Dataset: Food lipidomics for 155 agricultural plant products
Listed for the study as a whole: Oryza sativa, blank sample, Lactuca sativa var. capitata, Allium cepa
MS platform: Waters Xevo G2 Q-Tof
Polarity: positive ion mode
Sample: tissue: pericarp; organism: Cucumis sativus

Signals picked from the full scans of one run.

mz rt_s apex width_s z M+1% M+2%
180.102 24 7.8e2 2 - - -
123.118 24 4.7e2 4 - - -
170.132 24 7.2e2 1 - - -
169.126 24 6.0e2 7 - - -
249.149 24 3.6e2 5 - - -
291.192 24 1.2e3 3 1 24 -
244.191 24 9.8e2 4 - - -
229.146 24 5.6e2 1 - - -
211.169 24 4.7e2 4 - - -
221.154 24 3.5e2 3 - - -
325.201 24 4.8e2 3 - - -
196.995 24 4.0e2 2 - - -
255.157 24 3.9e2 3 - - -
334.050 25 9.6e2 3 - - -
235.169 25 7.4e2 8 - - -
269.203 25 5.9e2 3 - - -
199.170 25 3.5e2 4 - - -
149.932 25 8.0e2 3 - - -
231.154 25 5.0e2 3 - - -
144.985 25 4.1e2 6 - - -
349.242 25 3.6e2 1 - - -
353.158 25 7.2e2 5 - - -
309.205 25 6.6e2 5 - - -
479.139 25 5.1e2 2 - - -
185.154 25 4.2e2 2 - - -
391.288 25 4.1e2 2 - - -
369.128 25 4.1e2 2 - - -
180.106 25 7.1e2 2 - - -
275.193 25 7.0e2 2 - - -
173.113 25 4.1e2 1 - - -
291.196 26 1.2e3 2 - - -
233.152 26 3.9e2 6 - - -
228.198 26 6.6e2 5 - - -
334.053 26 5.8e2 2 - - -
293.082 26 5.4e2 2 - - -
273.184 27 5.2e2 3 - - -
151.124 27 3.9e2 1 - - -
147.931 27 1.1e3 7 - - -
170.128 27 8.0e2 9 - - -
244.186 27 6.2e2 1 - - -
334.037 27 3.9e2 2 - - -
128.106 27 3.5e2 3 - - -
197.002 27 5.6e2 4 - - -
269.200 27 7.1e2 2 - - -
429.154 27 5.1e2 3 - - -
227.185 28 4.3e2 2 - - -
422.240 28 8.1e2 3 - - -
267.188 28 7.9e2 3 - - -
450.268 28 5.4e2 4 1 26 -
219.174 28 5.4e2 2 - - -
256.159 28 4.4e2 2 - - -
255.160 29 6.9e2 1 - - -
149.933 29 4.9e2 1 - - -
311.222 29 4.8e2 2 - - -
169.132 29 3.9e2 1 - - -
213.087 29 3.8e2 3 - - -
188.958 29 1.1e3 3 - - -
182.986 29 8.8e2 6 - - -
275.200 29 5.3e2 7 - - -
144.983 29 5.6e2 3 - - -
181.124 30 1.1e3 5 - - -
170.133 30 6.9e2 3 - - -
200.184 30 5.1e2 4 - - -
217.163 30 4.3e2 2 - - -
149.929 30 1.0e3 5 - - -
255.157 30 7.0e2 2 - - -
155.974 30 5.1e2 3 - - -
323.052 30 3.9e2 2 - - -
215.159 31 1.3e3 4 1 19 -
309.205 31 4.7e2 7 - - -
197.081 31 3.9e2 2 - - -
270.208 31 3.8e2 5 - - -
199.134 31 9.3e2 8 - - -
362.078 31 7.9e2 3 - - -
321.052 31 3.9e2 2 - - -
255.164 31 7.8e2 3 - - -
364.079 31 7.4e2 3 - - -
436.248 31 5.6e2 3 - - -
257.183 32 4.4e2 2 - - -
204.137 32 6.7e2 2 - - -
362.090 32 5.2e2 3 - - -
323.055 32 3.9e2 4 - - -
374.185 32 3.9e2 2 - - -
197.003 33 8.2e2 5 - - -
257.190 33 5.1e2 2 - - -
129.100 33 4.2e2 3 - - -
283.153 33 3.5e2 3 - - -
255.159 33 8.9e2 1 - - -
286.135 33 5.0e2 2 - - -
349.240 33 5.9e2 3 - - -
374.194 33 4.7e2 1 - - -
127.038 33 4.5e2 2 - - -
204.142 33 4.0e2 4 - - -
213.095 34 4.4e2 4 - - -
351.254 34 4.1e2 2 - - -
362.083 34 7.3e2 5 - - -
149.934 34 6.7e2 2 - - -
217.159 34 4.5e2 5 - - -
423.250 34 5.6e2 3 - - -
413.184 34 4.6e2 3 - - -
423.233 34 3.5e2 4 - - -
169.129 35 5.3e2 2 - - -
275.202 35 1.2e3 2 - - -
364.081 35 7.8e2 3 - - -
144.986 35 4.4e2 3 - - -
188.954 36 6.0e2 3 - - -
291.196 36 4.4e2 3 - - -
309.194 36 3.9e2 2 - - -
436.268 36 3.7e2 3 - - -
387.201 36 1.3e3 8 - - -
328.249 36 3.7e2 3 - - -
155.969 36 5.6e2 1 - - -
204.138 36 4.7e2 4 - - -
217.155 36 4.5e2 2 - - -
387.204 36 1.5e3 3 - - -
276.201 37 4.1e2 2 - - -
199.170 37 3.8e2 4 - - -
423.240 37 1.1e3 2 - - -
173.154 37 3.6e2 3 - - -
427.199 37 5.7e2 2 - - -
182.986 37 5.2e2 2 - - -
464.287 38 5.0e2 4 - - -
311.219 38 3.5e2 3 - - -
267.184 38 1.6e3 6 - - -
155.978 38 3.6e2 1 - - -
270.207 38 5.6e2 4 - - -
171.149 39 7.3e2 3 - - -
155.969 39 6.8e2 1 - - -
427.191 39 4.2e2 2 - - -
128.106 39 3.8e2 1 - - -
182.983 40 5.4e2 1 - - -
197.003 40 9.3e2 3 - - -
213.147 40 7.6e2 1 - - -
155.974 40 6.4e2 3 - - -
436.240 40 7.8e2 2 - - -
423.230 40 5.2e2 3 - - -
181.116 41 4.9e2 4 - - -
199.173 41 4.3e2 3 - - -
219.175 41 5.8e2 5 - - -
185.113 41 3.9e2 3 - - -
190.958 41 9.9e2 5 - - -
235.170 42 6.2e2 6 - - -
217.158 42 5.7e2 2 - - -
293.213 42 5.3e2 1 - - -
181.121 43 6.8e2 5 - - -
190.954 43 6.4e2 1 - - -
387.198 43 8.1e2 1 - - -
295.192 43 4.7e2 1 - - -
391.284 44 4.9e2 1 - - -
288.285 44 1.0e3 4 1 23 -
275.198 44 1.0e3 4 - - -
147.932 44 9.8e2 16 - - -
188.958 44 9.3e2 6 - - -
237.183 44 4.7e2 2 - - -
177.058 44 4.2e2 2 - - -
276.204 44 4.0e2 2 - - -
270.204 45 4.2e2 3 - - -
207.157 45 3.7e2 3 - - -
436.253 46 4.2e2 6 - - -
227.063 46 1.5e3 8 - - -
213.149 46 1.1e3 6 - - -
171.148 46 9.8e2 22 - - -
244.267 47 4.0e2 2 - - -
149.019 47 3.9e2 2 - - -
144.983 47 8.0e2 2 - - -
235.172 47 6.7e2 2 - - -
213.156 47 4.3e2 2 - - -
199.171 47 5.5e2 2 - - -
235.168 48 8.8e2 3 - - -
182.983 49 5.3e2 11 - - -
334.293 50 4.7e2 4 - - -
144.986 50 4.2e2 3 - - -
128.109 50 6.1e2 3 - - -
284.195 50 3.6e2 2 - - -
283.188 50 3.6e2 3 - - -
288.290 51 1.1e3 11 - - -
351.253 51 3.9e2 2 - - -
144.982 52 5.3e2 3 - - -
199.169 53 5.8e2 4 - - -
227.065 53 5.8e2 1 - - -
293.210 53 1.4e3 3 - - -
182.988 53 4.2e2 2 - - -
209.188 54 4.8e2 3 - - -
197.000 54 8.2e2 3 - - -
170.128 54 7.3e2 5 - - -
351.255 54 4.7e2 2 - - -
191.177 54 4.1e2 2 - - -
228.171 54 3.7e2 2 - - -
169.136 54 4.0e2 3 - - -
230.248 55 5.5e2 5 - - -
190.957 55 1.0e3 6 - - -
182.985 55 4.7e2 4 - - -
235.172 55 4.4e2 1 - - -
277.214 55 5.2e2 1 - - -
155.973 55 4.5e2 3 - - -
146.976 56 5.5e2 2 - - -
153.126 56 3.9e2 5 - - -
304.297 56 5.8e2 2 - - -
198.091 56 4.7e2 2 - - -
251.180 56 4.1e2 2 - - -
293.211 56 1.3e3 4 - - -
360.308 56 5.3e2 2 - - -
209.192 57 4.4e2 4 - - -
228.165 57 5.6e2 2 - - -
188.960 57 9.6e2 5 - - -
197.001 57 6.4e2 1 - - -
169.135 58 4.0e2 3 - - -
181.122 58 8.4e2 8 - - -
169.130 58 5.4e2 6 - - -
146.982 58 3.6e2 3 - - -
452.317 58 1.2e3 4 - - -
294.210 58 1.0e3 3 - - -
228.168 58 4.3e2 2 - - -
149.026 59 4.0e2 3 - - -
197.005 59 6.5e2 2 - - -
241.215 59 3.8e2 1 - - -
182.989 59 3.5e2 9 - - -
149.931 59 1.0e3 15 - - -
183.137 59 3.8e2 3 - - -
617.431 60 3.5e2 2 - - -
452.324 60 1.1e3 8 - - -
277.177 60 6.0e2 7 - - -
221.118 61 1.3e3 6 1 17 -
170.124 61 7.3e2 3 - - -
196.997 61 1.3e3 3 - - -
213.181 61 4.9e2 1 - - -
188.953 61 7.8e2 1 - - -
408.294 61 3.8e2 1 - - -
114.094 62 4.3e2 1 - - -
203.105 62 5.4e2 3 - - -
391.269 63 4.2e2 3 - - -
293.203 63 3.6e2 4 - - -
199.169 64 5.9e2 14 - - -
149.024 64 4.8e2 2 - - -
227.161 64 4.1e2 1 - - -
227.202 65 5.1e2 1 - - -
199.174 65 4.2e2 3 - - -
147.931 65 9.4e2 11 - - -
190.957 65 9.3e2 9 - - -
309.226 65 3.7e2 5 - - -
128.107 66 3.4e2 3 - - -
170.129 66 1.0e3 2 - - -
327.235 66 4.1e2 2 - - -
182.983 67 4.7e2 2 - - -
169.131 68 5.5e2 3 - - -
227.199 68 3.9e2 3 - - -
149.936 68 6.3e2 5 - - -
207.158 68 3.6e2 3 - - -
171.148 69 1.2e3 5 - - -
391.271 69 6.0e2 3 - - -
288.250 69 3.5e2 2 - - -
149.925 69 5.0e2 2 - - -
144.979 69 3.5e2 2 - - -
188.959 70 9.2e2 4 - - -
373.261 70 4.0e2 2 - - -
190.962 70 5.4e2 2 - - -
196.996 70 3.6e2 2 - - -
209.148 71 3.8e2 2 - - -
198.092 71 3.6e2 2 - - -
220.179 71 5.2e2 2 - - -
128.109 71 4.7e2 2 - - -
147.932 72 1.1e3 16 - - -
190.958 72 1.0e3 14 - - -
182.982 72 6.6e2 2 - - -
423.311 72 5.1e2 4 1 33 -
195.174 72 4.7e2 1 - - -
373.243 72 3.8e2 1 - - -
316.321 72 5.0e2 6 - - -
275.199 72 1.3e3 6 - - -
293.213 72 1.0e3 6 - - -
391.262 72 9.0e2 3 - - -
276.202 72 6.3e2 2 - - -
599.405 72 4.5e2 4 - - -
351.240 72 3.4e2 2 - - -
351.254 73 3.7e2 2 - - -
199.173 73 6.0e2 2 - - -
276.209 73 4.2e2 2 - - -
293.208 73 9.7e2 5 - - -
197.003 73 6.9e2 2 - - -
185.150 73 4.9e2 2 - - -
171.151 74 7.9e2 2 - - -
114.090 74 5.8e2 1 - - -
169.132 74 6.0e2 4 - - -
182.984 75 3.6e2 1 - - -
301.219 75 5.7e2 3 - - -
391.263 75 4.4e2 2 - - -
128.108 75 5.3e2 3 - - -
688.506 75 3.6e2 2 - - -
155.973 76 4.4e2 2 - - -
694.394 76 8.4e2 6 - - -
267.170 76 6.3e2 2 - - -
199.140 76 4.1e2 2 - - -
199.173 77 3.7e2 4 - - -
200.202 77 3.6e2 6 - - -
149.931 77 1.4e3 18 - - -
700.356 77 4.3e2 1 - - -
227.200 77 4.2e2 5 - - -
167.032 77 4.0e2 1 - - -
196.995 77 3.9e2 2 - - -
199.159 77 3.9e2 3 - - -
209.082 77 1.3e3 6 - - -
170.132 77 6.5e2 6 - - -
275.200 78 5.1e2 1 - - -
265.144 79 1.4e3 6 1 23 -
191.069 80 7.4e2 6 - - -
197.002 80 4.4e2 16 - - -
280.162 81 8.8e2 5 - - -
167.034 81 7.8e2 4 - - -
281.164 81 5.4e2 4 - - -
213.186 81 4.5e2 5 - - -
169.137 81 4.2e2 4 - - -
170.127 82 5.5e2 3 - - -
281.170 82 3.6e2 7 - - -
209.078 82 1.4e3 4 - - -
477.279 82 5.4e2 6 - - -
298.273 82 7.9e2 3 - - -
182.989 82 4.4e2 2 - - -
520.328 83 6.5e2 7 - - -
147.934 83 1.1e3 1 - - -
169.132 83 4.5e2 2 - - -
601.430 84 6.5e2 5 - - -
183.145 84 4.6e2 2 - - -
601.408 84 5.6e2 2 - - -
251.184 84 3.7e2 1 - - -
182.980 84 5.2e2 2 - - -
391.285 84 4.1e2 3 - - -
171.148 85 9.0e2 4 - - -
188.959 85 9.3e2 11 - - -
144.987 85 3.8e2 4 - - -
181.121 85 4.2e2 4 - - -
227.202 87 4.1e2 1 - - -
171.149 87 8.4e2 4 - - -
129.104 87 3.7e2 7 - - -
234.054 87 3.6e2 2 - - -
295.219 88 4.7e2 2 - - -
183.144 88 3.8e2 2 - - -
332.326 88 6.8e2 1 - - -
642.228 88 4.7e2 2 - - -
476.277 88 1.3e3 9 - - -
601.424 88 5.4e2 2 - - -
170.129 89 1.0e3 8 - - -
618.428 89 5.0e2 5 - - -
277.217 90 1.2e3 6 - - -
599.411 90 3.6e2 3 - - -
190.959 90 9.1e2 9 - - -
128.109 90 4.0e2 3 - - -
279.165 90 3.6e2 1 - - -
261.223 90 1.6e3 5 - - -
534.352 90 7.1e2 2 - - -
278.223 90 3.8e2 4 - - -
318.300 91 1.0e3 6 - - -
279.232 91 1.0e3 3 - - -
295.226 91 9.2e2 5 - - -
367.277 91 6.4e2 2 - - -
573.370 91 4.9e2 5 - - -
335.257 91 1.3e3 5 1 26 -
560.377 91 1.2e3 6 1 31 -
171.148 91 1.1e3 4 - - -
602.392 91 9.2e2 4 - - -
1051.612 91 4.9e2 4 1 85 -
722.497 91 4.7e2 4 - - -
561.375 91 4.3e2 4 - - -
623.231 91 3.5e2 4 - - -
618.431 92 9.2e2 6 - - -
553.276 92 8.1e2 5 - - -
516.322 92 7.3e2 3 - - -
129.108 92 4.1e2 3 - - -
575.385 93 7.4e2 4 - - -
199.169 93 8.1e2 3 - - -
383.281 93 5.5e2 7 - - -
149.023 93 4.9e2 4 - - -
601.402 93 3.6e2 3 - - -
678.477 93 3.5e2 6 - - -
601.421 94 1.2e3 7 - - -
592.368 94 5.3e2 4 - - -
498.306 94 1.2e3 2 - - -
169.136 94 4.4e2 2 - - -
603.386 94 6.1e2 5 - - -
355.265 94 3.8e2 2 - - -
169.127 94 3.7e2 2 - - -
209.156 94 3.5e2 2 - - -
253.218 95 7.0e2 1 - - -
602.379 95 6.7e2 2 - - -
618.419 95 5.1e2 5 - - -
590.418 95 4.5e2 2 - - -
634.440 95 4.2e2 5 - - -
171.144 95 6.4e2 2 - - -
522.337 95 5.2e2 2 - - -
128.103 95 4.5e2 2 - - -
169.132 95 7.0e2 5 - - -
170.128 96 8.4e2 4 - - -
197.001 96 4.2e2 3 - - -
318.296 96 4.2e2 2 - - -
409.286 96 4.9e2 2 - - -
1037.080 96 4.1e2 2 1 87 -
584.411 96 4.2e2 5 - - -
316.285 97 6.1e2 6 - - -
190.964 97 5.7e2 3 - - -
313.272 97 4.0e2 5 - - -
522.353 97 3.7e2 6 - - -
